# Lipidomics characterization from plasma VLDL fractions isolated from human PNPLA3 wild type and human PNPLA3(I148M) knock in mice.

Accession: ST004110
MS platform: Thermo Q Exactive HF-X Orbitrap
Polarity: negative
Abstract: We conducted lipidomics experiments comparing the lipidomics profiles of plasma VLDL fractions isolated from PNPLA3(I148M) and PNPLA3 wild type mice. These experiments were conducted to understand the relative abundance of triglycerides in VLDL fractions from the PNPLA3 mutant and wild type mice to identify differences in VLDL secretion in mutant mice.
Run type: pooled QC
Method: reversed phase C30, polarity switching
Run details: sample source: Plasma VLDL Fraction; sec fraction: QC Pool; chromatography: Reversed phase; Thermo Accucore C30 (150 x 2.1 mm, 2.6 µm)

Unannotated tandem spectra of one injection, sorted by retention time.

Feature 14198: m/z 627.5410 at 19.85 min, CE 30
541.2915 17
528.4185 15
502.2290 15
486.1334 17
411.3557 18
210.2529 18
210.2368 100
210.2167 36
210.1988 18
207.8745 16
128.0089 14
91.0209 17
88.8640 15
55.9251 14

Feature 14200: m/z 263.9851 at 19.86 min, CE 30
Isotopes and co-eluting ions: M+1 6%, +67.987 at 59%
195.9968 4
195.9840 2
128.0092 100
112.9845 2
69.8840 1
61.9873 4
55.9551 1

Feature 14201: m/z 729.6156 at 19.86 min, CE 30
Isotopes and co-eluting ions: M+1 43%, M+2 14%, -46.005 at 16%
683.6047 100
398.3412 80
274.9103 68
246.1215 64
67.8867 61
64.0268 69

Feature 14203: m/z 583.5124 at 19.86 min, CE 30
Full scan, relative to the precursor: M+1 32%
563.5213 28
491.4823 41
473.1029 13
356.7729 18
311.1917 16
311.1700 19
245.7428 13
212.7593 81
196.9988 14
170.9850 15
131.9304 13
109.8514 14
93.0166 100
91.0210 91

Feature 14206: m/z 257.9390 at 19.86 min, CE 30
257.9390 100
254.9481 1
254.1893 1
229.9721 1
220.7875 1
202.7660 1
173.1807 1
171.9559 2
145.9406 2
128.9131 1
128.0092 19
81.9089 1
64.9838 1
57.0600 1

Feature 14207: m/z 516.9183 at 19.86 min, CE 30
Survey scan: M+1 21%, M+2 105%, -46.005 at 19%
498.9962 100
430.6504 88
390.1518 92
239.0192 100
198.1840 87
61.0760 81
52.0100 88

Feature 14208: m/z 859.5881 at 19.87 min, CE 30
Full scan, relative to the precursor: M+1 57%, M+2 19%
708.5350 7
642.8731 5
600.8785 6
333.7956 6
326.6701 5
304.0981 6
286.7101 6
194.9199 6
158.9747 87
132.9021 5
115.9197 100
100.9326 65
74.0737 7
73.0150 5

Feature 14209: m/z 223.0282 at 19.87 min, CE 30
223.0280 100
199.8501 2
196.9725 2
155.0006 2
130.9670 2
92.0454 2
87.0077 2
86.8854 2

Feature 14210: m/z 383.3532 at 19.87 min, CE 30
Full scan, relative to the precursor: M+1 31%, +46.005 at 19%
383.3539 100
353.3437 19
351.9885 11
350.1480 13
344.0699 12
342.1565 12
325.1844 32
293.0667 12
176.2198 12
59.0128 42

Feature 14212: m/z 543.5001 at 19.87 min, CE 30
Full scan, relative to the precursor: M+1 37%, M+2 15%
457.9446 26
448.3281 18
285.8789 17
276.7871 17
261.0089 16
249.8457 19
220.1231 16
211.9775 100
211.9648 50
186.1923 20
154.0868 19
91.0207 16
88.0658 15
72.9226 16
59.0434 16

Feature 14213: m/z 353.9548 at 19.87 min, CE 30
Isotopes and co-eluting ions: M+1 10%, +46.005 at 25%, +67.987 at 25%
305.8135 3
285.9667 4
233.8163 3
217.9792 100
208.1829 3
111.9281 3
106.9853 16
104.0086 3

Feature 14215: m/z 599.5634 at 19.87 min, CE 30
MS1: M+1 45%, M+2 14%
453.3849 86
431.6883 87
411.8221 94
340.3097 95
327.0563 95
171.9684 100
114.8630 80
91.0210 86
83.0852 87
53.0009 82

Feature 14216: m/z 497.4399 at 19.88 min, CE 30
481.4079 100
465.2420 9
333.0858 9
322.7832 10
311.9506 9
275.1936 10
186.9855 9
128.0089 10
92.0854 10
91.0210 65
74.9953 9

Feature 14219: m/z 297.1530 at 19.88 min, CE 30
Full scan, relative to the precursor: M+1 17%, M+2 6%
297.1528 100
281.0161 1
232.9240 2
230.2209 1
165.1527 1
149.0088 1
102.9557 1
92.9270 1
81.0752 1
78.8846 1
78.8818 1
51.9193 1

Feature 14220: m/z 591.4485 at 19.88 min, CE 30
523.5109 100
367.3336 67
286.1737 67
200.8106 52
199.7679 58
128.0093 61
91.8759 52
74.0511 52
61.9873 66

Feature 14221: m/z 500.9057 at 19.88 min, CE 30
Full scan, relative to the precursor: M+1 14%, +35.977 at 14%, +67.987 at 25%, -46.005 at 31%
490.5359 7
297.1531 12
287.2615 7
235.0494 6
210.2686 100
210.2504 13
116.9229 7
107.0930 7
93.0165 9
92.0910 6
91.0210 8
76.9650 7

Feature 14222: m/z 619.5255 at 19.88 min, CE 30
551.5383 25
542.4586 20
533.0775 18
353.1257 18
298.8479 19
298.3155 18
249.8632 20
243.1821 18
210.2623 97
210.2432 100
210.2269 24
210.2110 20
150.9880 30
150.0896 21

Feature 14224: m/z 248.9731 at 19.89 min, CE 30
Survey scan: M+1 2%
248.9731 100
210.8326 1
112.9845 2

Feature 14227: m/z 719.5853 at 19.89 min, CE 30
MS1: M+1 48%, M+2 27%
665.2510 43
602.3121 36
587.9617 42
223.0282 74
159.7971 34
140.9199 33
61.9872 100
59.0127 38

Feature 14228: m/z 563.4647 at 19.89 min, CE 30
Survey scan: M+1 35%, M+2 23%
520.1134 29
495.4779 100
493.6647 28
259.0072 33
252.1205 28
237.7777 31
224.0350 26
125.1386 26
123.9220 28
96.0564 26

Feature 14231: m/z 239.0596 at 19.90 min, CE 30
223.0281 100
195.1386 11
180.9071 2
154.0630 4
136.1582 2
102.9558 31
91.0211 3
70.0635 2
68.0737 2
51.9246 2

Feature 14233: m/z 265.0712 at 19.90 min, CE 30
229.0944 31
196.9354 28
148.9859 31
129.0127 100
128.0092 46
112.9847 78
96.9590 90
73.0000 29
63.0540 30
51.9250 33

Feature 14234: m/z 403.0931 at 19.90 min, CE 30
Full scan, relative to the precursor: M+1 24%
355.1655 19
319.2092 19
158.9748 61
128.0269 18
117.1404 18
117.0738 17
115.9196 100
100.9325 78
58.9002 22

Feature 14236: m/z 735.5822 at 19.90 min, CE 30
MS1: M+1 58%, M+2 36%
428.2175 100
384.6538 87
353.9995 88
233.2457 91
154.9207 98
84.9218 89
84.1041 83
53.9589 89

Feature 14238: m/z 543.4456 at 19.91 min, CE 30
402.9158 12
330.8006 12
294.8022 14
213.0318 11
211.2188 30
211.2054 100
184.1237 10
146.0851 12
105.9199 10

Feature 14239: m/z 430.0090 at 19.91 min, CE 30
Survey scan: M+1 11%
336.9939 8
277.2961 6
212.7845 42
205.8672 6
203.0265 6
128.0092 100
96.0128 8
94.0887 7
69.9407 7

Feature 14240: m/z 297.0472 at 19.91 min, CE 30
297.0478 100
281.0152 30
212.7910 18
212.7735 32
172.0441 14
149.0084 13
60.0159 12
57.9784 10

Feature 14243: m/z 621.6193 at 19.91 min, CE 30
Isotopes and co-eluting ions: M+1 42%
621.6205 46
591.6114 38
431.0833 5
425.4113 6
91.0210 11
59.0127 100
57.0020 5

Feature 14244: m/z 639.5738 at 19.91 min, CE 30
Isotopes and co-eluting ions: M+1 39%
623.5731 56
507.4537 40
458.1516 47
451.8046 44
419.0210 49
374.0738 42
275.1844 45
120.9896 52
94.9129 40
93.0167 100
91.0209 94
72.9746 41
64.9609 38

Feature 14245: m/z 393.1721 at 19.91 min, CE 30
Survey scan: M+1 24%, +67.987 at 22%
325.1843 100
287.9276 6
236.1132 5
190.9128 5
107.8616 5
106.1466 5
74.0040 5
59.9869 4

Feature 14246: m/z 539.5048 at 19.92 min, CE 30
539.5038 100
523.4581 39
447.9467 13
411.2399 13
299.2841 13
200.9190 12
188.2086 13
108.9656 12
91.0212 40

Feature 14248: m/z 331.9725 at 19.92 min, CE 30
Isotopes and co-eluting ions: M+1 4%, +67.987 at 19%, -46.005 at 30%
219.9619 4
217.9792 41
195.9968 9
195.9844 10
189.1846 5
182.8890 5
157.1760 5
144.0173 5
128.0091 100
112.9843 7
106.9853 5
69.9500 4
50.0645 4

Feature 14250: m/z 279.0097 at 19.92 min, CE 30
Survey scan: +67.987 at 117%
270.2661 2
248.1767 2
243.1102 5
232.9245 11
215.1151 7
169.8216 2
128.0092 100
107.9126 2
63.0472 2

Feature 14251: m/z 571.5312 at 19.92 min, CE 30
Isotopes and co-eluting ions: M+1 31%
474.3305 58
449.9689 59
378.7062 64
162.0425 55
100.0446 57
91.0209 100
70.0477 55
68.9807 61

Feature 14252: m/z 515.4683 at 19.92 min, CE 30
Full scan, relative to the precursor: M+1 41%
311.1693 100
306.0990 38
192.0176 36
107.8862 39
106.0311 41

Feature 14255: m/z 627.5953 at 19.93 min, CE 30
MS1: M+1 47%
602.1399 96
581.1443 86
505.9482 87
364.8142 85
316.3144 88
249.7898 78
100.9788 77
92.0294 83
91.0210 100
78.9769 86
71.9255 84
53.0432 74

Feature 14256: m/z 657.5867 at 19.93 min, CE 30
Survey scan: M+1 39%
302.5994 28
279.4207 9
260.7016 9
210.9894 100
193.4326 10
168.5279 10
84.6889 8
59.3448 8
58.2679 8
56.6504 8
55.5021 8
55.0045 7
53.7391 8

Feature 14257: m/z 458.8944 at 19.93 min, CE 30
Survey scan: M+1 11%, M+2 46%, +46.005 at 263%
423.1034 9
397.3356 8
293.2968 10
253.0580 10
211.0018 100
141.0097 7
138.8152 7
125.0522 7

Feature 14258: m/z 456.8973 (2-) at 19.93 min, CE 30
738.2369 27
577.3569 24
454.0028 23
365.3420 31
340.2522 25
302.5963 38
301.5337 24
268.3196 23
214.6026 24
214.5907 76
214.5805 46
211.0076 49
210.9906 100
210.9547 27
210.9405 24
171.8340 22
138.2324 22
110.3752 26
92.7306 24
91.0211 25
79.7728 23
79.1853 23

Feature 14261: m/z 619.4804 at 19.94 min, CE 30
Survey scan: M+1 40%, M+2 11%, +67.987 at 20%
551.5408 100
538.4494 54
278.1423 56
207.9645 52
180.9488 48
150.9881 50
102.9503 48
88.0692 54
83.9345 56
73.9135 47
59.0129 53

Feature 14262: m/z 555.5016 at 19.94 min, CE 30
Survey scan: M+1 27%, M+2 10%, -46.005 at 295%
555.4966 100
535.4910 18
487.2888 6
463.4509 25
390.7885 6
352.0782 6
341.8538 6
318.6653 6
93.0166 58
91.0209 33

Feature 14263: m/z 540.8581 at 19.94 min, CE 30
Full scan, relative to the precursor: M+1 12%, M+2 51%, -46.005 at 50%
523.9754 29
477.3758 28
449.4368 49
367.7943 28
300.8569 20
287.9818 24
144.0405 22
91.0209 100
78.9432 19

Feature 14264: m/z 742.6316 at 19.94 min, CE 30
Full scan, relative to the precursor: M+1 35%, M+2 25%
644.5580 6
603.4835 6
468.2852 6
363.2906 6
240.9630 7
70.0875 6
61.9873 100
53.9391 6

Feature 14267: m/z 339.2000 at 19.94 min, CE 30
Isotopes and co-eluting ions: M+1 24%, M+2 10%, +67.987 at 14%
339.1999 100
272.1109 2
257.0604 2
239.9213 2
210.8244 19
210.8150 2
128.0093 3
50.9586 2

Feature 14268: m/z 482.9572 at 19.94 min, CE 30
467.3931 50
452.4552 44
387.9314 28
382.9319 25
311.3490 26
279.9370 21
274.8446 23
91.0210 39
84.8733 25
75.0077 25
59.0128 100

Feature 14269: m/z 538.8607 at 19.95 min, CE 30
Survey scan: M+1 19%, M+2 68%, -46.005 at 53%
523.4513 20
508.5186 40
372.8398 20
332.1911 15
314.2513 15
174.0401 14
93.0003 16
91.0209 24
85.9590 13
80.9733 13
79.9187 13
76.9811 16
59.0127 100
52.0203 14

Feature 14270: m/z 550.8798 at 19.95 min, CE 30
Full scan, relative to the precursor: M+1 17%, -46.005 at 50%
521.5287 49
483.4413 59
381.8470 42
293.3435 54
250.2017 45
241.1186 44
91.0210 61
79.9974 51
59.0128 100

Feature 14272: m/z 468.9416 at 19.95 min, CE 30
423.4159 44
405.8862 36
389.9864 33
275.8596 40
230.1871 33
223.9002 36
173.0299 33
127.0564 31
114.9068 30
112.9847 44
86.0416 29
59.0128 100

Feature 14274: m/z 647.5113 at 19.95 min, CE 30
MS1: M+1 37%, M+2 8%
512.6675 37
181.8343 31
150.9880 100
61.9874 36
59.0128 38
58.0071 35

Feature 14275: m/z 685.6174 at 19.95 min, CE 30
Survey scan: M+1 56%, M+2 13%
400.3575 99
359.0894 86
257.0464 99
205.0511 96
159.1959 76
159.0910 80
155.9184 98
124.9854 81
112.9842 100
77.1052 88
68.9394 84

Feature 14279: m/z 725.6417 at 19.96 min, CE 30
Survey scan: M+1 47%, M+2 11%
481.7604 94
402.3455 84
393.0194 92
348.7178 82
297.9562 81
184.0475 84
119.8620 91
104.0184 87
96.1070 100
70.0195 76

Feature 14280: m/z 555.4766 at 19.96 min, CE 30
535.4926 31
463.4517 69
379.0240 15
209.8501 12
190.0432 12
123.1622 12
93.0166 100
91.0209 66

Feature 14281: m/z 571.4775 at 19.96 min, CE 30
453.7476 69
443.0866 74
394.8553 72
363.3265 69
354.3964 79
91.0209 100
82.9477 84
66.9691 64
64.0478 67
54.9782 70
50.9098 81

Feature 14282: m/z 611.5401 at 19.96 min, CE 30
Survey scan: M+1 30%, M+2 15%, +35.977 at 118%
595.5402 22
519.5145 21
509.7418 20
450.1299 20
422.5066 19
403.7422 19
349.7638 19
249.1342 17
219.0071 21
210.2681 100
210.2480 26
195.1537 17
184.1706 18
165.0078 19
154.1778 16
153.8239 18
93.0167 77
93.0004 16
91.0209 36
72.0540 19
62.8977 17

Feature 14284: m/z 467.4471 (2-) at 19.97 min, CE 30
467.4466 100
437.4355 16
423.4205 22
421.4411 3
395.3882 2
354.9572 2
302.5944 4
285.9674 4
211.2512 15
211.2392 3
194.4559 2
144.1889 1
123.4211 2
122.8530 2
87.0440 6

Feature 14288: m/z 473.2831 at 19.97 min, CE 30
473.2826 100
381.8926 5
374.7618 5
243.0237 5
232.0125 5
221.8375 5
210.8911 16
210.8720 19
210.8547 5
173.0280 5
151.1512 5

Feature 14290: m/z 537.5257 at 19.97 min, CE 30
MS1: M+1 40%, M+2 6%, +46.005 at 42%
537.5251 99
507.5145 43
507.4779 7
491.5180 7
463.0458 9
433.7118 7
128.0876 6
91.0209 12
87.0832 6
78.1083 6
59.0127 100

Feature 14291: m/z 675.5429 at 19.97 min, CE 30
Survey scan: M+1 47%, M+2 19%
607.6013 66
387.2802 45
376.2067 47
302.8096 47
301.3512 60
225.7565 44
215.1187 46
214.2330 51
158.9742 53
150.9879 100
147.0468 43
115.9858 46
59.0127 58

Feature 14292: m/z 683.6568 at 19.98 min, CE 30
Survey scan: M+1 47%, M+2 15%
466.3160 10
429.3828 10
420.2723 13
405.0576 11
296.9983 12
277.1692 12
211.0166 100
112.9875 10
61.9871 13

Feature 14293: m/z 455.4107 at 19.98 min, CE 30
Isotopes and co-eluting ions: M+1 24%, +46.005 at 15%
455.4100 100
439.3601 7
168.9752 7
126.0312 6
109.9430 5
91.0213 8
85.0285 8
72.9923 6
59.0128 7
51.9782 6
51.0142 5

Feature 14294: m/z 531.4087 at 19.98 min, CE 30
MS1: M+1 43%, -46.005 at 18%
466.9403 78
466.8995 84
460.7717 77
443.0657 74
429.8413 100
319.7762 81
235.7997 73
215.1849 79
92.0536 74
76.0245 75
68.9485 88
60.0054 65
52.0179 73

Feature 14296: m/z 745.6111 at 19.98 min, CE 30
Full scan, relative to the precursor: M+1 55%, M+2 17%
699.6046 100
587.0099 41
568.1963 37
399.6529 38
391.7839 40
261.7874 35
210.9988 35
187.7811 36
176.1196 35
113.0798 40
61.9873 57
59.0128 35

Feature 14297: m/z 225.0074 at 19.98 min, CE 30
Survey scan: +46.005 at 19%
225.0073 100
216.7509 3
208.9759 21
172.0328 3
